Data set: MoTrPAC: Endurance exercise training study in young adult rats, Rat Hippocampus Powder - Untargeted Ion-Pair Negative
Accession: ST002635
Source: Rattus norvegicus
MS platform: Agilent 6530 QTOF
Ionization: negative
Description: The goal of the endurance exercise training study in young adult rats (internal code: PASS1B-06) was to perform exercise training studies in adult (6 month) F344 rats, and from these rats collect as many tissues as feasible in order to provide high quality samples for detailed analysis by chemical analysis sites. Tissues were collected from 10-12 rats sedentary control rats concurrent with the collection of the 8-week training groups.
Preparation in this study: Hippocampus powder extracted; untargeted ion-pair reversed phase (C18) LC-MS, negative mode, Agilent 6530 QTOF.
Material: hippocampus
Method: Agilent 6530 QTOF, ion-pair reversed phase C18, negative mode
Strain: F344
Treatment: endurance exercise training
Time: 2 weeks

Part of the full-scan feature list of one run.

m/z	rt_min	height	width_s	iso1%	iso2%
558.960	0.15	1.0e3	7	-	-
574.959	0.24	1.6e3	6	-	-
622.979	0.24	1.2e3	15	-	-
59.014	0.30	2.8e3	8	-	-
310.202	0.32	2.3e3	7	-	-
416.979	0.35	1.7e3	4	-	-
127.002	0.35	1.0e3	16	-	-
532.913	0.42	9.7e2	12	-	-
610.905	0.45	1.1e3	16	-	-
628.871	0.45	1.1e3	18	-	-
658.939	0.49	1.1e3	19	-	-
640.947	0.50	1.2e3	7	-	-
1115.984	0.50	1.2e3	6	-	-
698.935	0.50	9.9e2	15	-	-
522.973	0.54	1.2e3	29	-	-
558.963	0.55	1.0e3	27	-	-
640.959	0.57	1.1e3	8	-	-
614.925	0.60	1.0e3	7	-	-
392.965	0.69	9.9e2	20	-	-
214.181	0.70	1.4e3	4	-	-
476.964	0.70	1.3e3	28	-	-
652.926	0.70	1.1e3	8	-	-
616.921	0.72	1.2e3	14	-	-
618.921	0.74	1.3e3	36	-	-
398.981	0.74	1.1e3	35	-	-
534.916	0.75	1.6e3	26	-	-
234.975	0.75	1.4e3	13	-	-
634.886	0.87	1.1e3	18	-	-
1079.941	0.92	4.4e3	4	-	-
1155.981	0.92	4.0e3	4	-	-
1051.946	0.92	3.9e3	4	35	-
1157.976	0.92	2.2e3	4	-	-
116.929	0.92	1.9e3	25	-	-
119.036	0.92	1.6e3	6	-	-
158.939	0.92	1.4e3	5	-	-
618.912	0.92	1.1e3	12	-	-
1166.989	0.92	9.9e2	5	-	-
620.994	1.00	2.7e3	3	-	-
820.954	1.00	2.1e3	5	-	-
587.001	1.00	1.9e3	14	-	-
